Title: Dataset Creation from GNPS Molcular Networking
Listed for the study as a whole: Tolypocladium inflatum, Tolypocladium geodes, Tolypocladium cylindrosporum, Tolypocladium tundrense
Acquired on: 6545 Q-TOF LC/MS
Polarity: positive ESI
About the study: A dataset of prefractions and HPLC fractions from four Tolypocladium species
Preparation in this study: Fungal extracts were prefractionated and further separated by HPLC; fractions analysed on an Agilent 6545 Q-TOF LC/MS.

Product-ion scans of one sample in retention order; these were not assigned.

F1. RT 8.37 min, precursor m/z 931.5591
[84.0808, 6%]
[350.2079, 23%]
[351.2113, 2%]
[367.2213, 3%]
[435.2565, 5%]
[466.2987, 1%]
[497.3086, 2%]
[520.3105, 19%]
[521.3148, 2%]
[608.3806, 3%]
[609.3837, 6%]
[633.3971, 17%]
[635.4099, 2%]
[693.4302, 5%]
[761.4576, 10%]
[762.4532, 6%]
[763.4529, 5%]
[764.4592, 1%]
[764.5215, 2%]
[845.9897, 1%]
[846.5049, 19%]
[847.5092, 13%]
[848.5114, 5%]
[849.5164, 3%]
[892.9203, 3%]
[931.5585, 100%]

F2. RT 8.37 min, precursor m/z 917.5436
[154.0856, 19%]
[183.1144, 1%]
[239.1405, 10%]
[268.1631, 19%]
[336.1878, 6%]
[382.2436, 5%]
[421.2411, 1%]
[422.2478, 6%]
[424.2562, 7%]
[498.3087, 1%]
[506.2951, 19%]
[507.2931, 8%]
[509.2253, 5%]
[510.3107, 2%]
[595.3532, 6%]
[619.3841, 5%]
[620.3868, 6%]
[679.3987, 19%]
[680.4047, 5%]
[690.4139, 7%]
[721.3760, 7%]
[747.4388, 27%]
[748.4415, 4%]
[832.4951, 23%]
[833.4886, 13%]
[834.4981, 4%]
[903.0070, 1%]
[917.5439, 100%]

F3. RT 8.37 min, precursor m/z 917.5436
[84.0794, 11%]
[89.0584, 20%]
[126.0905, 14%]
[154.0841, 34%]
[155.0880, 16%]
[183.1133, 9%]
[184.1178, 10%]
[239.1359, 20%]
[240.1397, 14%]
[268.1645, 96%]
[269.1649, 12%]
[312.1660, 10%]
[327.2027, 19%]
[336.1965, 7%]
[337.1936, 17%]
[338.2157, 15%]
[351.2102, 12%]
[353.2123, 8%]
[381.2496, 15%]
[412.2611, 15%]
[421.2456, 22%]
[506.2961, 100%]
[507.3021, 22%]
[508.2992, 13%]
[510.3106, 8%]
[594.3546, 10%]
[595.3573, 7%]
[619.3813, 20%]
[620.3828, 14%]
[620.4062, 7%]
[679.4112, 18%]
[747.4366, 20%]
[748.4449, 13%]
[769.4071, 7%]
[832.4846, 14%]
[833.4853, 6%]

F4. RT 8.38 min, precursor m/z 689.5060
[203.1268, 1%]
[254.1522, 1%]
[316.1295, 1%]
[342.1779, 2%]
[395.2620, 1%]
[431.2364, 1%]
[506.2917, 1%]
[549.3307, 1%]
[553.1811, 1%]
[565.3931, 1%]
[608.5677, 1%]
[644.6132, 2%]
[646.3239, 1%]
[648.3752, 1%]
[671.4952, 1%]
[674.3530, 1%]
[689.5059, 100%]

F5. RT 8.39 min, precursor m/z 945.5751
[84.0800, 4%]
[239.1358, 4%]
[296.1982, 2%]
[350.1752, 2%]
[350.2049, 14%]
[351.2054, 3%]
[409.2863, 1%]
[413.2625, 2%]
[435.2546, 1%]
[534.3278, 9%]
[535.3263, 7%]
[594.3958, 2%]
[617.3864, 2%]
[647.4126, 8%]
[648.4172, 3%]
[707.4404, 1%]
[708.4500, 8%]
[719.4628, 1%]
[775.4713, 15%]
[776.4753, 6%]
[860.5236, 23%]
[861.3437, 2%]
[861.5217, 13%]
[862.5262, 5%]
[863.4145, 2%]
[945.5751, 100%]

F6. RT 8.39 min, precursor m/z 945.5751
[84.0805, 28%]
[85.0831, 5%]
[154.0851, 22%]
[239.1382, 13%]
[296.1964, 14%]
[350.2060, 100%]
[351.2094, 22%]
[435.2561, 5%]
[449.2778, 5%]
[534.3245, 13%]
[535.3283, 14%]
[622.3902, 4%]
[707.4465, 5%]
[708.4458, 5%]
[861.5242, 5%]

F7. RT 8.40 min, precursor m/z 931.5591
[84.0800, 6%]
[239.1391, 4%]
[350.2055, 28%]
[351.2068, 12%]
[368.2414, 2%]
[395.2583, 2%]
[435.2565, 3%]
[497.3025, 2%]
[520.3104, 8%]
[608.3801, 6%]
[609.3705, 3%]
[633.3904, 10%]
[634.4047, 5%]
[635.3935, 2%]
[693.4283, 5%]
[696.4322, 2%]
[761.4553, 6%]
[762.4522, 9%]
[846.5052, 16%]
[847.5112, 21%]
[848.5050, 2%]
[886.9969, 1%]
[931.5586, 100%]

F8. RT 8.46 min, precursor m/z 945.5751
[140.0687, 6%]
[154.0866, 8%]
[197.1284, 1%]
[296.1960, 2%]
[350.2081, 19%]
[351.2095, 8%]
[426.2639, 2%]
[435.2588, 3%]
[449.2726, 3%]
[520.2990, 3%]
[523.3204, 1%]
[534.3226, 7%]
[535.3323, 3%]
[596.3724, 4%]
[618.3890, 3%]
[634.3989, 4%]
[635.3892, 2%]
[647.4042, 9%]
[648.4088, 3%]
[656.9203, 2%]
[704.4335, 2%]
[707.4454, 3%]
[718.4467, 2%]
[760.5830, 1%]
[761.4527, 6%]
[775.4700, 10%]
[776.4722, 5%]
[777.4911, 1%]
[847.5181, 1%]
[860.5212, 20%]
[861.5255, 10%]
[861.5794, 1%]
[862.5259, 8%]
[863.5258, 2%]
[930.6902, 2%]
[945.5748, 100%]

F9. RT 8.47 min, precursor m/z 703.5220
[71.0481, 1%]
[89.0585, 1%]
[96.0721, 3%]
[125.1086, 2%]
[154.0860, 1%]
[198.1266, 1%]
[268.1629, 2%]
[298.1752, 2%]
[350.2109, 2%]
[351.2165, 1%]
[428.2861, 1%]
[436.2574, 3%]
[483.2587, 1%]
[499.1550, 1%]
[520.3134, 1%]
[521.3140, 2%]
[523.3225, 2%]
[537.3386, 2%]
[591.8900, 1%]
[637.3619, 1%]
[693.4263, 1%]
[703.5225, 100%]

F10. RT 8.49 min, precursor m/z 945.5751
[84.0815, 9%]
[147.0781, 1%]
[154.0852, 5%]
[183.1144, 1%]
[239.1403, 3%]
[284.1805, 2%]
[296.1945, 5%]
[296.9027, 2%]
[350.0645, 1%]
[350.2053, 27%]
[351.2046, 13%]
[351.2815, 1%]
[351.7897, 2%]
[410.2934, 2%]
[426.2702, 6%]
[435.2509, 3%]
[520.3160, 6%]
[535.3221, 4%]
[536.7783, 1%]
[622.3718, 2%]
[623.3848, 1%]
[633.3935, 3%]
[647.4231, 2%]
[648.4132, 1%]
[649.4033, 2%]
[707.4445, 6%]
[718.4492, 4%]
[761.4515, 14%]
[763.4495, 3%]
[775.4692, 6%]
[776.4719, 3%]
[777.5709, 1%]
[860.4556, 1%]
[860.5181, 6%]
[861.5140, 7%]
[945.5723, 100%]

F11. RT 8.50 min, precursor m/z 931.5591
[84.0804, 92%]
[85.0838, 6%]
[104.9376, 7%]
[112.0754, 8%]
[126.0903, 15%]
[131.1192, 6%]
[140.0710, 5%]
[141.0736, 13%]
[154.0854, 100%]
[155.0887, 13%]
[169.1329, 15%]
[197.1102, 5%]
[197.1276, 17%]
[214.1189, 5%]
[239.1377, 16%]
[240.1411, 6%]
[281.7731, 8%]
[282.1783, 24%]
[283.1852, 5%]
[284.1854, 6%]
[310.2088, 5%]
[328.2259, 9%]
[350.2055, 39%]
[351.2077, 29%]
[396.2635, 5%]
[423.2416, 6%]
[435.2532, 11%]
[436.2561, 4%]
[492.3259, 5%]
[523.3244, 7%]
[526.3268, 4%]
[608.3818, 4%]

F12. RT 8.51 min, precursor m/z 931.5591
[282.1828, 2%]
[350.2053, 18%]
[435.2554, 4%]
[520.3079, 18%]
[523.3165, 5%]
[583.3686, 5%]
[608.3660, 4%]
[633.3909, 8%]
[634.4022, 6%]
[761.4514, 11%]
[762.4615, 17%]
[763.4498, 6%]
[778.4741, 6%]
[846.5016, 23%]
[847.5063, 10%]
[847.8621, 2%]
[848.7427, 4%]
[848.9350, 1%]
[849.5131, 5%]
[855.7476, 2%]
[903.3376, 1%]
[913.5509, 5%]
[931.5589, 100%]

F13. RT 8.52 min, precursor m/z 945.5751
[72.0821, 10%]
[169.1317, 5%]
[282.1829, 9%]
[350.2074, 19%]
[351.1987, 2%]
[412.2528, 2%]
[497.3080, 3%]
[520.3212, 2%]
[534.3210, 9%]
[534.6712, 8%]
[537.3389, 2%]
[597.3642, 4%]
[633.3846, 3%]
[648.4099, 5%]
[727.9632, 7%]
[761.4530, 11%]
[762.4609, 5%]
[775.4606, 10%]
[776.4714, 5%]
[789.4589, 1%]
[860.5182, 16%]
[861.5220, 31%]
[862.5268, 11%]
[862.6030, 1%]
[863.5379, 7%]
[900.8779, 3%]
[925.9098, 2%]
[945.5744, 100%]

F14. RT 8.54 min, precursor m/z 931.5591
[84.0821, 2%]
[282.1800, 4%]
[350.2062, 19%]
[351.2070, 4%]
[384.2541, 3%]
[401.2498, 1%]
[520.3053, 4%]
[524.3359, 1%]
[582.3528, 6%]
[608.3703, 11%]
[633.3964, 11%]
[634.3906, 9%]
[693.4193, 2%]
[694.4252, 3%]
[761.4477, 9%]
[761.6356, 2%]
[762.4531, 16%]
[763.4583, 6%]
[846.5068, 32%]
[846.9618, 1%]
[847.5062, 8%]
[848.5098, 2%]
[849.5065, 10%]
[867.6263, 1%]
[911.6749, 4%]
[931.5569, 100%]

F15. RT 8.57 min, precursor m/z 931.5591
[154.0865, 16%]
[196.8755, 3%]
[197.1258, 12%]
[239.1377, 4%]
[350.2076, 16%]
[350.8192, 2%]
[435.2563, 2%]
[520.3077, 31%]
[521.3204, 2%]
[633.3987, 9%]
[634.4108, 3%]
[693.4182, 7%]
[704.4304, 9%]
[761.4545, 10%]
[762.4567, 5%]
[778.4921, 3%]
[794.9463, 3%]
[839.0094, 2%]
[846.5104, 35%]
[848.5200, 5%]
[906.2796, 2%]
[931.5566, 100%]

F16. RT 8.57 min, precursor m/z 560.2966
[71.0839, 5%]
[171.0622, 2%]
[331.7168, 3%]
[399.3100, 3%]
[409.3029, 1%]
[526.3549, 1%]
[542.2850, 11%]
[560.2988, 100%]

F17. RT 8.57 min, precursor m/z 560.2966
[69.0694, 8%]
[70.0644, 8%]
[89.0681, 3%]
[171.0646, 6%]
[218.1333, 4%]
[265.1325, 5%]
[298.1472, 6%]
[305.1330, 7%]
[346.1142, 3%]
[542.2839, 7%]
[560.2966, 100%]

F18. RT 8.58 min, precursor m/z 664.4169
[58.0633, 11%]
[74.0578, 9%]
[92.0705, 6%]
[101.0695, 3%]
[149.0123, 13%]
[187.1396, 3%]
[205.1579, 4%]
[207.0784, 5%]
[208.0862, 6%]
[232.1322, 8%]
[252.0741, 4%]
[336.2766, 1%]
[379.2027, 1%]
[410.9908, 2%]
[427.2318, 2%]
[438.2773, 2%]
[442.7209, 3%]
[458.2356, 9%]
[536.3093, 4%]
[577.3412, 7%]
[596.2852, 3%]
[602.2884, 4%]
[642.8748, 4%]
[650.3320, 4%]
[664.4076, 100%]

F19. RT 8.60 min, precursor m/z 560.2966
[67.0571, 6%]
[109.0245, 11%]
[140.0688, 16%]
[141.0520, 8%]
[162.0607, 4%]
[171.0579, 10%]
[205.0778, 8%]
[241.1436, 1%]
[257.1862, 5%]
[333.9738, 6%]
[334.1953, 15%]
[398.2691, 2%]
[411.2048, 12%]
[471.3725, 7%]
[484.2378, 8%]
[492.2301, 4%]
[503.2546, 3%]
[517.2339, 3%]
[543.7827, 2%]
[544.2843, 4%]
[560.2960, 100%]

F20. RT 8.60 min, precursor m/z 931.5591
[84.0803, 15%]
[126.0870, 11%]
[140.0691, 7%]
[154.0853, 47%]
[197.1248, 6%]
[239.1363, 9%]
[240.1420, 9%]
[268.1626, 6%]
[282.1805, 36%]
[336.1923, 5%]
[337.1999, 6%]
[341.2189, 6%]
[342.2097, 7%]
[350.2057, 100%]
[351.2106, 19%]
[367.2267, 5%]
[395.2654, 5%]
[410.2367, 5%]
[421.2434, 12%]
[422.2499, 6%]
[435.2610, 22%]
[506.2954, 21%]
[520.3094, 74%]
[521.3157, 8%]
[523.3214, 5%]
[608.3733, 13%]
[609.3746, 6%]
[633.4000, 12%]
[634.3917, 8%]
[635.3994, 6%]
[693.4229, 13%]
[694.4329, 7%]
[761.4520, 10%]
[846.5063, 7%]
[870.9049, 5%]
[919.2559, 7%]

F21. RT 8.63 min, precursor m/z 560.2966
[71.9820, 40%]
[72.0800, 73%]
[154.0846, 90%]
[159.0502, 20%]
[200.1814, 100%]
[228.1488, 9%]
[274.0161, 31%]
[352.7681, 35%]
[352.7999, 5%]
[545.8336, 22%]

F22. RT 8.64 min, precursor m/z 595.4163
[84.0828, 5%]
[133.0994, 10%]
[194.1499, 23%]
[197.1283, 23%]
[208.1295, 6%]
[218.0802, 4%]
[223.1503, 6%]
[268.1679, 10%]
[353.2513, 16%]
[381.2455, 49%]
[382.2541, 9%]
[452.3188, 10%]
[480.3196, 44%]
[481.3218, 16%]
[481.7701, 4%]
[509.2443, 10%]
[525.3514, 4%]
[532.2697, 7%]
[550.1041, 4%]
[557.0544, 20%]
[577.4045, 25%]
[595.4127, 100%]

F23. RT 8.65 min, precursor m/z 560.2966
[129.1008, 6%]
[141.0510, 4%]
[161.0549, 4%]
[214.1186, 4%]
[253.1173, 2%]
[328.1712, 5%]
[333.1294, 3%]
[344.7804, 4%]
[360.2149, 2%]
[385.2174, 2%]
[400.2272, 1%]
[421.2699, 8%]
[437.2088, 3%]
[485.0870, 7%]
[492.2274, 3%]
[514.2870, 3%]
[542.2899, 2%]
[543.2872, 4%]
[544.2595, 2%]
[550.3412, 2%]
[560.2965, 100%]

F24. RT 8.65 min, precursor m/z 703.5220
[72.0796, 3%]
[169.1315, 1%]
[177.1097, 3%]
[282.1799, 2%]
[300.1216, 2%]
[320.2487, 1%]
[343.2795, 2%]
[350.2077, 3%]
[480.3220, 2%]
[582.3499, 2%]
[584.6080, 2%]
[597.3755, 2%]
[604.2634, 1%]
[610.3260, 3%]
[614.3763, 1%]
[641.3597, 1%]
[671.3423, 1%]
[694.4252, 1%]
[703.5231, 100%]

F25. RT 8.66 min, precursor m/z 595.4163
[84.0800, 8%]
[85.0831, 3%]
[89.0615, 5%]
[268.1638, 20%]
[324.1229, 4%]
[328.2566, 10%]
[380.2592, 4%]
[381.2492, 39%]
[382.2513, 11%]
[468.9813, 9%]
[480.3169, 52%]
[480.3990, 2%]
[481.3177, 35%]
[482.3271, 5%]
[489.3004, 7%]
[543.4004, 8%]
[563.4152, 9%]
[577.4001, 7%]
[595.4148, 100%]

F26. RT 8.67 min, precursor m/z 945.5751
[296.1949, 45%]
[350.2053, 33%]
[534.3143, 33%]
[647.4103, 41%]
[761.4391, 12%]
[762.4436, 21%]
[860.5285, 22%]
[862.5367, 12%]
[870.5049, 6%]
[874.5184, 8%]
[911.5949, 17%]
[929.5402, 12%]
[932.9174, 7%]
[943.7469, 33%]
[945.5750, 100%]

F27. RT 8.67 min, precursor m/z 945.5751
[84.0804, 100%]
[85.0831, 6%]
[87.0459, 7%]
[126.0902, 42%]
[154.0854, 81%]
[166.0858, 5%]
[208.1289, 13%]
[222.1455, 11%]
[239.1368, 47%]
[282.1810, 7%]
[296.1907, 10%]
[316.1480, 10%]
[337.1946, 9%]
[350.1627, 6%]
[350.2074, 26%]
[351.2159, 11%]
[352.2199, 19%]
[389.0164, 6%]
[932.4224, 7%]

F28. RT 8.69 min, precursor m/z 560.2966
[84.0796, 15%]
[111.0413, 6%]
[157.1078, 10%]
[161.0523, 26%]
[251.0538, 6%]
[320.1559, 3%]
[538.4404, 4%]
[543.2938, 3%]
[560.2938, 100%]

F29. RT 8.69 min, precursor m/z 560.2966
[90.9740, 92%]
[93.0706, 35%]
[97.0720, 27%]
[99.0817, 5%]
[181.1421, 69%]
[220.8463, 69%]
[237.1173, 100%]
[250.8889, 42%]
[543.2831, 32%]

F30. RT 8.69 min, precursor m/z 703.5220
[84.0826, 5%]
[156.0891, 10%]
[350.2125, 6%]
[465.2392, 4%]
[520.3053, 2%]
[587.0640, 3%]
[685.5038, 2%]
[703.5213, 100%]

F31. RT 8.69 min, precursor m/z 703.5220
[84.0796, 3%]
[123.0379, 2%]
[125.1109, 2%]
[128.1072, 7%]
[164.0444, 4%]
[169.1321, 6%]
[211.1281, 2%]
[242.1478, 5%]
[246.1187, 9%]
[292.0160, 4%]
[312.2150, 1%]
[350.2023, 2%]
[384.7311, 1%]
[443.1848, 4%]
[484.7422, 4%]
[499.3176, 1%]
[500.6930, 1%]
[518.3809, 1%]
[530.2527, 1%]
[579.4203, 11%]
[580.4169, 2%]
[588.3067, 9%]
[589.2553, 1%]
[617.2491, 5%]
[687.3307, 3%]
[687.5076, 2%]
[703.5208, 100%]

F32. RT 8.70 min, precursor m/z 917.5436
[269.1646, 9%]
[497.3004, 19%]
[507.0503, 12%]
[507.2935, 19%]
[619.3735, 15%]
[620.3692, 65%]
[747.4354, 10%]
[748.4349, 33%]
[748.4758, 21%]
[749.4286, 12%]
[764.4578, 10%]
[765.4670, 12%]
[832.4971, 11%]
[854.3098, 4%]
[872.9263, 16%]
[917.5522, 100%]

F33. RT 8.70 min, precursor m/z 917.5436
[84.0802, 40%]
[155.0887, 86%]
[239.1379, 60%]
[268.1639, 53%]
[269.1652, 25%]
[324.1911, 15%]
[336.1873, 33%]
[351.2172, 12%]
[368.1109, 27%]
[412.2565, 22%]
[421.2431, 100%]
[506.2956, 56%]
[507.3001, 82%]
[507.8047, 9%]
[508.2954, 18%]
[509.3073, 35%]
[510.4430, 9%]
[594.3560, 19%]
[619.3840, 25%]
[620.3776, 7%]
[633.3849, 9%]
[646.3586, 20%]
[680.4036, 14%]
[747.4606, 8%]
[748.4300, 14%]
[749.4380, 5%]
[774.4608, 10%]
[834.4979, 5%]
[850.4037, 5%]
[890.6122, 15%]

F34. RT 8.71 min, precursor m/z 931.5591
[282.1756, 6%]
[350.2080, 43%]
[351.2107, 14%]
[395.2650, 3%]
[435.2562, 6%]
[447.2715, 3%]
[514.0173, 5%]
[520.3132, 20%]
[522.3207, 4%]
[608.3725, 9%]
[618.2330, 4%]
[633.3934, 15%]
[635.0468, 3%]
[635.4067, 4%]
[761.4445, 4%]
[762.4510, 3%]
[763.4709, 4%]
[846.5062, 26%]
[847.5123, 18%]
[848.0977, 2%]
[918.5510, 3%]
[929.3682, 16%]
[931.5598, 100%]

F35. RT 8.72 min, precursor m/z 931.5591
[58.0669, 5%]
[84.0801, 100%]
[112.0750, 13%]
[113.0780, 5%]
[126.0900, 17%]
[127.0946, 5%]
[129.1007, 5%]
[140.0702, 16%]
[154.0850, 46%]
[155.0887, 13%]
[169.1318, 14%]
[183.1105, 4%]
[197.1286, 25%]
[239.1360, 23%]
[282.1830, 11%]
[300.1754, 4%]
[350.2050, 56%]
[351.2086, 21%]
[435.2598, 4%]
[438.2640, 8%]
[509.2984, 5%]

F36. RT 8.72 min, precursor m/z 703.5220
[84.0798, 10%]
[171.1078, 9%]
[239.1350, 5%]
[286.1986, 13%]
[286.2344, 1%]
[350.2041, 14%]
[435.2601, 7%]
[449.2745, 3%]
[480.3068, 1%]
[520.3136, 10%]
[545.9813, 10%]
[592.7700, 4%]
[606.2983, 7%]
[620.9399, 3%]
[622.3896, 6%]
[683.3350, 16%]
[703.5181, 100%]

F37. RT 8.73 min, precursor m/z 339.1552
[127.0045, 11%]
[146.0945, 3%]
[163.1351, 13%]
[191.1015, 9%]
[196.9007, 21%]
[265.1335, 43%]
[279.1420, 19%]
[339.1567, 100%]

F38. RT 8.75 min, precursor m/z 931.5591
[84.0254, 2%]
[282.1799, 7%]
[350.2052, 25%]
[351.2034, 4%]
[387.1959, 7%]
[435.2529, 13%]
[520.3071, 3%]
[521.3124, 4%]
[542.9228, 6%]
[633.3997, 15%]
[634.4066, 4%]
[635.4061, 5%]
[693.4274, 8%]
[704.4341, 8%]
[761.4615, 17%]
[762.4696, 7%]
[846.2083, 5%]
[846.5030, 29%]
[847.5076, 29%]
[848.5199, 4%]
[848.7325, 2%]
[931.5565, 100%]

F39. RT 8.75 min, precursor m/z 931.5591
[85.0836, 5%]
[126.0916, 5%]
[127.0944, 6%]
[154.0853, 18%]
[155.0878, 7%]
[184.1158, 13%]
[197.1244, 10%]
[239.1347, 11%]
[240.1404, 7%]
[282.1809, 12%]
[322.2092, 8%]
[350.2071, 100%]
[351.1844, 8%]
[351.2079, 14%]
[421.2404, 5%]
[435.2589, 26%]
[520.3129, 36%]
[521.3192, 9%]
[522.3206, 5%]
[636.4063, 13%]
[693.4299, 6%]
[694.4291, 9%]
[762.4429, 6%]
[846.4990, 6%]

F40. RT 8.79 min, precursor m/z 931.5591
[84.0801, 14%]
[154.0849, 7%]
[239.1316, 5%]
[350.2076, 3%]
[351.2076, 10%]
[412.2513, 5%]
[435.2638, 2%]
[520.3101, 7%]
[522.3207, 3%]
[608.3868, 5%]
[634.3937, 9%]
[652.1765, 8%]
[693.4183, 3%]
[733.4950, 2%]
[761.4577, 30%]
[762.4459, 5%]
[763.4487, 3%]
[791.2827, 3%]
[846.5067, 5%]
[847.5181, 2%]
[931.5616, 100%]
